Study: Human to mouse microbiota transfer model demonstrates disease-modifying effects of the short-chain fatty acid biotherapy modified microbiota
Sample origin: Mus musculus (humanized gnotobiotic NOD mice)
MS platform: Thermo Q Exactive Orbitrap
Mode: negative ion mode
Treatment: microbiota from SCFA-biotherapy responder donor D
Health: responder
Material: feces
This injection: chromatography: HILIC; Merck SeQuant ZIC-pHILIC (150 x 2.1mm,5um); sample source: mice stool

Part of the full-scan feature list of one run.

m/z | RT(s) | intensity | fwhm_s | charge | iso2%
164.0477 | 624 | 1.4e7 | 23 | 1 | -
285.1089 | 625 | 3.4e6 | 25 | - | -
329.1026 | 626 | 3.0e7 | 23 | 1 | 3
270.0977 | 626 | 3.8e6 | 23 | - | -
91.0399 | 627 | 5.4e6 | 8 | - | -
225.0071 | 629 | 4.1e7 | 35 | 1 | 4
161.0453 | 629 | 1.3e7 | 38 | - | -
173.0565 | 630 | 3.7e6 | 21 | - | -
287.0769 | 630 | 3.6e6 | 26 | - | -
91.0399 | 631 | 4.8e6 | 6 | - | -
130.0871 | 632 | 5.0e7 | 15 | 1 | -
128.0351 | 632 | 1.0e7 | 23 | 1 | -
137.1043 | 633 | 4.9e6 | 14 | - | -
202.0521 | 633 | 3.8e6 | 28 | - | -
313.1518 | 634 | 5.2e6 | 16 | - | -
133.0504 | 634 | 4.4e6 | 24 | - | -
364.1506 | 634 | 3.8e6 | 15 | 1 | -
405.1507 | 635 | 4.1e7 | 25 | 1 | 4
224.0537 | 636 | 1.0e7 | 26 | - | -
202.0718 | 637 | 5.2e8 | 28 | 1 | -
152.0021 | 637 | 1.6e7 | 15 | - | -
323.0979 | 638 | 4.0e7 | 18 | 1 | 4
211.0278 | 638 | 3.1e7 | 30 | 1 | 5
366.1399 | 638 | 4.2e6 | 13 | - | -
409.1244 | 644 | 2.1e7 | 10 | 1 | 4
277.0925 | 645 | 3.4e6 | 64 | - | -
139.0399 | 648 | 3.7e6 | 20 | - | -
331.1181 | 649 | 4.7e6 | 18 | 1 | -
351.0551 | 649 | 3.5e6 | 16 | - | -
274.0926 | 649 | 3.3e6 | 33 | - | -
163.0609 | 651 | 7.7e7 | 25 | 1 | 1
413.0984 | 651 | 9.8e6 | 12 | 1 | -
206.0455 | 652 | 6.1e8 | 16 | 1 | 1
267.0731 | 652 | 7.8e7 | 15 | 1 | 1
370.1135 | 652 | 1.0e7 | 14 | 1 | -
227.0228 | 653 | 3.4e7 | 23 | - | -
162.0558 | 653 | 2.3e7 | 16 | - | -
269.0659 | 653 | 5.4e6 | 19 | 1 | -
152.0310 | 653 | 2.4e7 | 15 | 2 | -
228.0275 | 653 | 1.8e7 | 17 | 1 | -
135.0310 | 653 | 1.4e7 | 15 | - | -
206.0132 | 653 | 4.3e6 | 13 | - | -
289.0552 | 653 | 3.7e6 | 15 | - | -
474.1251 | 653 | 3.5e6 | 11 | - | -
305.0697 | 654 | 4.0e7 | 16 | 1 | 5
266.0891 | 654 | 3.6e7 | 16 | 1 | -
191.0017 | 654 | 1.1e7 | 15 | 1 | 5
245.0485 | 654 | 8.2e6 | 16 | 1 | 9
217.1078 | 659 | 7.5e6 | 13 | 1 | -
183.0296 | 660 | 6.8e6 | 19 | - | -
226.0355 | 661 | 2.5e7 | 16 | 1 | -
286.0925 | 661 | 9.3e6 | 30 | 1 | -
146.0457 | 662 | 3.6e6 | 29 | - | -
241.1079 | 663 | 1.6e7 | 14 | 1 | -
159.0773 | 666 | 5.8e6 | 15 | 1 | -
203.0560 | 668 | 4.3e6 | 18 | - | -
206.0819 | 670 | 6.0e6 | 16 | 1 | -
229.0715 | 671 | 7.9e6 | 22 | 1 | 4
287.1246 | 672 | 7.9e6 | 21 | 1 | -
119.0348 | 672 | 6.2e6 | 23 | 1 | -
260.0772 | 672 | 4.0e6 | 23 | - | -
149.0719 | 673 | 4.8e6 | 18 | 1 | -
247.1185 | 675 | 9.4e6 | 16 | 1 | -
139.0070 | 675 | 5.8e6 | 14 | 1 | 6
244.0495 | 675 | 3.5e6 | 14 | - | -
187.0974 | 677 | 1.2e7 | 14 | 1 | -
158.0457 | 679 | 4.5e7 | 18 | 1 | 1
148.0437 | 682 | 9.2e6 | 15 | - | -
289.0927 | 682 | 4.5e6 | 18 | - | -
201.0515 | 685 | 3.8e6 | 15 | 1 | -
155.0461 | 687 | 8.1e6 | 14 | 1 | -
239.0923 | 689 | 5.4e6 | 36 | 1 | -
172.0978 | 689 | 3.9e6 | 37 | 1 | -
217.0716 | 692 | 8.1e6 | 17 | 1 | 4
221.0665 | 692 | 5.1e6 | 25 | - | -
203.0826 | 696 | 5.4e6 | 17 | - | -
124.9913 | 697 | 3.3e7 | 14 | 1 | 5
242.0781 | 697 | 1.0e7 | 49 | - | -
205.0716 | 701 | 4.1e6 | 30 | 1 | -
272.0890 | 705 | 3.8e6 | 17 | 1 | -
182.0458 | 706 | 1.6e7 | 16 | 1 | -
211.0280 | 708 | 3.8e6 | 14 | 1 | -
307.0855 | 709 | 3.9e6 | 16 | 1 | -
151.0260 | 712 | 1.2e7 | 15 | - | -
177.0403 | 714 | 6.6e6 | 19 | - | -
299.0997 | 719 | 3.5e6 | 24 | 1 | -
290.0878 | 720 | 7.2e7 | 20 | 1 | 2
181.0504 | 721 | 7.8e7 | 16 | 1 | 1
137.0606 | 721 | 5.8e7 | 16 | 1 | -
203.0324 | 721 | 7.6e6 | 16 | - | -
179.0559 | 729 | 6.8e7 | 17 | 1 | -
255.1348 | 729 | 3.4e6 | 16 | 1 | -
301.1038 | 731 | 2.5e7 | 17 | 1 | 2
149.0453 | 735 | 9.6e7 | 17 | 1 | 1
197.0123 | 735 | 1.8e7 | 15 | - | -
323.0991 | 736 | 1.3e7 | 19 | 1 | -
388.0631 | 736 | 3.5e6 | 62 | - | -
294.0841 | 737 | 8.9e6 | 22 | 1 | -
387.0597 | 739 | 2.2e7 | 62 | - | -
105.0191 | 742 | 4.1e7 | 15 | 1 | 1
116.0715 | 743 | 1.3e7 | 16 | 1 | -
122.9674 | 744 | 5.5e6 | 108 | - | -
184.9677 | 744 | 4.2e6 | 105 | - | -
254.0667 | 747 | 2.4e7 | 21 | 1 | 1
263.0559 | 747 | 4.7e6 | 17 | - | -
150.0420 | 747 | 4.2e6 | 16 | - | -
165.0402 | 749 | 9.7e6 | 15 | 1 | -
171.0409 | 750 | 4.0e6 | 18 | - | -
144.9753 | 751 | 5.6e6 | 155 | - | -
162.9599 | 752 | 3.7e6 | 91 | - | -
166.9572 | 756 | 3.9e6 | 111 | - | -
227.0228 | 757 | 2.7e7 | 18 | 1 | 4
188.9391 | 757 | 5.5e6 | 94 | - | -
282.0841 | 759 | 5.0e6 | 16 | - | -
114.0559 | 760 | 2.3e7 | 15 | 1 | -
100.9855 | 760 | 1.3e7 | 160 | - | -
222.0404 | 761 | 1.3e7 | 16 | 1 | -
330.0606 | 761 | 1.2e7 | 16 | 1 | 2
359.1568 | 761 | 6.7e6 | 20 | 1 | 4
175.0610 | 762 | 8.7e6 | 18 | 1 | -
271.1297 | 762 | 4.2e6 | 16 | - | -
228.0623 | 763 | 8.4e6 | 15 | 1 | -
191.0559 | 766 | 6.2e6 | 23 | 1 | -
135.0298 | 768 | 1.5e7 | 16 | 1 | -
221.0665 | 769 | 9.0e6 | 27 | 1 | 3
172.0614 | 770 | 7.2e6 | 23 | 1 | -
302.0878 | 770 | 4.8e6 | 20 | 1 | -
205.0352 | 772 | 9.8e6 | 15 | 1 | -
167.0131 | 774 | 5.1e6 | 13 | - | -
217.0463 | 776 | 5.0e6 | 17 | 1 | -
262.0930 | 776 | 9.3e6 | 24 | - | -
154.0144 | 776 | 3.9e6 | 25 | - | -
326.0993 | 779 | 4.5e6 | 16 | 1 | -
303.1195 | 780 | 5.0e6 | 35 | 1 | -
267.0720 | 780 | 4.2e6 | 41 | - | -
321.0489 | 782 | 2.9e7 | 15 | 1 | 2
343.0309 | 782 | 3.9e6 | 14 | 1 | -
202.0485 | 783 | 5.6e6 | 16 | 1 | 16
180.0664 | 784 | 2.8e7 | 17 | 1 | -
202.0720 | 786 | 3.5e6 | 33 | - | -
274.1045 | 790 | 5.0e6 | 21 | - | -
312.0947 | 791 | 5.6e6 | 18 | 1 | -
290.0880 | 795 | 5.6e6 | 21 | - | -
389.0747 | 798 | 6.1e6 | 26 | - | -
313.1401 | 798 | 3.5e6 | 17 | 1 | -
165.0403 | 802 | 2.2e7 | 21 | 1 | -
257.1141 | 804 | 3.6e6 | 27 | 1 | -
308.0986 | 806 | 6.1e6 | 21 | - | -
284.1250 | 814 | 5.1e6 | 19 | 1 | -
275.1248 | 814 | 3.5e6 | 21 | 1 | -
302.1355 | 815 | 4.2e6 | 20 | - | -
340.1509 | 816 | 5.6e6 | 17 | - | -
188.0440 | 822 | 8.5e6 | 19 | 1 | -
224.0563 | 822 | 4.1e6 | 44 | 1 | -
122.0722 | 823 | 3.7e7 | 18 | 1 | -
138.0195 | 823 | 3.3e7 | 30 | 1 | -
166.0620 | 823 | 2.4e7 | 18 | 1 | 1
262.0565 | 829 | 1.2e7 | 54 | 1 | -
191.0195 | 830 | 7.7e6 | 21 | 1 | -
305.1352 | 835 | 9.6e6 | 18 | 1 | -
230.0126 | 836 | 1.1e7 | 18 | 1 | 5
154.0620 | 836 | 6.1e6 | 17 | 1 | -
254.0667 | 845 | 1.4e7 | 25 | - | -
289.1402 | 855 | 6.8e6 | 16 | 1 | -
195.0508 | 857 | 1.8e7 | 34 | - | -
188.0562 | 866 | 5.5e7 | 16 | 1 | 1
257.0664 | 866 | 1.6e7 | 20 | 1 | 2
215.0326 | 871 | 2.1e7 | 16 | 1 | 32
154.0620 | 871 | 1.4e7 | 18 | - | -
227.1145 | 873 | 7.4e6 | 26 | - | -
118.0508 | 873 | 4.2e6 | 17 | - | -
161.0453 | 874 | 6.4e6 | 25 | - | -
165.0191 | 875 | 4.9e6 | 18 | 1 | -
89.0242 | 877 | 4.6e6 | 24 | - | -
193.0351 | 883 | 8.9e6 | 23 | - | -
200.0561 | 883 | 4.1e6 | 22 | 1 | -
173.0565 | 884 | 3.9e6 | 16 | 1 | -
88.0402 | 888 | 3.7e6 | 14 | - | -
130.0508 | 891 | 6.0e6 | 17 | - | -
304.1032 | 892 | 4.9e6 | 55 | - | -
146.0456 | 892 | 3.1e8 | 16 | 1 | 1
168.0275 | 892 | 8.7e6 | 19 | 1 | -
215.0557 | 892 | 4.3e6 | 17 | 1 | -
315.0810 | 892 | 3.8e6 | 13 | - | -
128.0351 | 893 | 1.5e7 | 18 | 1 | -
234.0616 | 893 | 5.9e6 | 17 | - | -
102.0558 | 894 | 4.3e6 | 18 | 1 | -
326.1091 | 895 | 3.5e6 | 28 | 1 | -
306.0492 | 896 | 1.4e7 | 15 | - | -
131.0348 | 896 | 3.9e6 | 38 | - | -
174.0405 | 902 | 3.5e7 | 17 | 1 | -
177.0402 | 902 | 2.2e7 | 23 | 1 | 2
145.0617 | 902 | 1.8e7 | 15 | - | -
262.0564 | 902 | 7.7e6 | 19 | 1 | -
327.0929 | 902 | 5.9e6 | 16 | 1 | -
240.0510 | 902 | 6.8e7 | 17 | 1 | -
186.0405 | 902 | 3.2e7 | 17 | 1 | 1
124.0400 | 902 | 3.6e6 | 18 | 1 | -
101.0242 | 903 | 4.1e6 | 50 | - | -
359.0615 | 904 | 5.6e6 | 20 | - | -
217.0354 | 906 | 1.4e7 | 18 | 1 | -
113.0242 | 906 | 5.3e6 | 50 | 1 | -
179.0559 | 907 | 1.8e7 | 48 | 1 | -
226.0355 | 907 | 1.1e7 | 18 | 1 | -
359.1195 | 907 | 4.1e6 | 13 | 1 | -
119.0348 | 907 | 3.5e6 | 48 | - | -
89.0242 | 908 | 6.1e6 | 16 | - | -
260.1249 | 908 | 3.8e6 | 14 | 1 | -
318.1302 | 912 | 3.1e7 | 17 | 1 | 2
253.1191 | 912 | 4.5e6 | 16 | - | -
265.0562 | 913 | 6.2e6 | 16 | 1 | -
171.0062 | 914 | 5.3e6 | 13 | 1 | -
132.0300 | 915 | 5.4e7 | 15 | 1 | 1
171.0297 | 918 | 4.8e6 | 16 | 1 | -
305.1351 | 918 | 4.3e6 | 18 | 1 | -
142.0507 | 919 | 4.2e6 | 17 | 1 | -
116.0715 | 921 | 1.6e7 | 15 | 1 | -
218.0126 | 923 | 6.2e6 | 15 | - | -
246.0438 | 923 | 4.8e6 | 19 | - | -
264.0722 | 924 | 7.4e6 | 19 | 1 | -
224.0232 | 925 | 4.1e6 | 15 | 1 | 5
204.0511 | 926 | 3.7e6 | 22 | 1 | -
124.0072 | 928 | 1.1e8 | 17 | 1 | 5
300.0837 | 930 | 4.3e6 | 20 | 1 | -
214.0484 | 931 | 1.1e7 | 15 | 1 | -
319.1142 | 933 | 1.0e7 | 15 | 1 | 2
117.0192 | 941 | 9.5e7 | 15 | 1 | 1
147.0297 | 941 | 3.3e7 | 29 | 1 | -
211.0246 | 941 | 1.2e7 | 16 | 1 | 1
294.0829 | 943 | 5.6e6 | 17 | 1 | -
346.0554 | 943 | 3.6e6 | 16 | 1 | -
271.0457 | 947 | 4.4e6 | 16 | 1 | -
174.0882 | 952 | 6.2e6 | 15 | 1 | -
104.0352 | 956 | 6.2e6 | 15 | 1 | -
145.0141 | 978 | 1.2e7 | 15 | 1 | 1
94.9805 | 979 | 3.8e6 | 195 | - | -
262.0566 | 983 | 4.7e6 | 16 | 1 | 2
103.0035 | 988 | 3.9e6 | 14 | 1 | -
175.0246 | 992 | 7.0e6 | 16 | 1 | -
116.9594 | 998 | 2.0e7 | 71 | 1 | 1
198.9051 | 998 | 3.5e6 | 53 | - | -
236.8609 | 999 | 4.0e6 | 44 | - | -
160.9492 | 1000 | 1.6e7 | 67 | - | -
133.0141 | 1001 | 9.6e7 | 14 | 1 | 1
139.9754 | 1001 | 6.2e6 | 61 | - | -
95.9856 | 1001 | 3.6e6 | 62 | - | -
115.0035 | 1002 | 1.2e7 | 15 | 1 | 1
217.1191 | 1010 | 8.0e6 | 14 | 1 | 2
245.1253 | 1013 | 5.8e6 | 15 | 1 | -
317.1464 | 1025 | 1.5e7 | 15 | 1 | 2
239.0560 | 1039 | 3.7e6 | 18 | 1 | -
420.1554 | 1047 | 3.7e6 | 26 | 1 | -
307.1509 | 1047 | 7.5e6 | 23 | 1 | 3
203.1036 | 1061 | 1.1e7 | 14 | 1 | 1
241.0118 | 1071 | 8.3e6 | 13 | 1 | -
335.1569 | 1102 | 1.1e7 | 19 | 1 | -
191.0195 | 1108 | 2.6e7 | 24 | 1 | 2
96.9599 | 1117 | 1.0e7 | 6 | - | -
96.9599 | 1125 | 2.8e7 | 9 | - | -
194.9272 | 1126 | 1.6e7 | 9 | - | -
118.9418 | 1126 | 3.4e6 | 19 | - | -
175.0245 | 1127 | 5.9e6 | 17 | 1 | -
138.9705 | 1141 | 4.6e7 | 16 | 1 | 5
94.9805 | 1145 | 4.4e6 | 295 | - | -
254.9814 | 1159 | 4.8e6 | 18 | 1 | 5
275.0229 | 1162 | 9.4e6 | 16 | 1 | 1
445.2410 | 1262 | 6.4e6 | 14 | 1 | 4
317.1463 | 1293 | 6.8e6 | 18 | 1 | 3
145.0980 | 1332 | 1.1e7 | 13 | 1 | -
173.1042 | 1408 | 1.6e7 | 22 | 1 | 1
90.9712 | 1580 | 3.7e6 | 461 | - | -
94.9804 | 1631 | 2.7e7 | 11 | 1 | 4
166.0541 | 1643 | 6.9e6 | 30 | 1 | -
106.0409 | 1646 | 3.9e6 | 7 | - | -
225.1605 | 1650 | 1.1e7 | 25 | - | -
283.2639 | 1650 | 8.8e6 | 27 | 1 | 2
739.4966 | 1650 | 7.1e6 | 28 | 1 | -
255.2326 | 1651 | 2.2e7 | 29 | 1 | 2
451.3281 | 1651 | 1.6e7 | 29 | 1 | -
514.3245 | 1651 | 1.2e7 | 84 | 1 | -
513.3284 | 1651 | 1.0e7 | 28 | - | -
677.4954 | 1651 | 5.8e6 | 30 | 1 | -
227.2013 | 1652 | 8.9e6 | 35 | 1 | -
106.0409 | 1760 | 4.2e6 | 4 | 1 | -
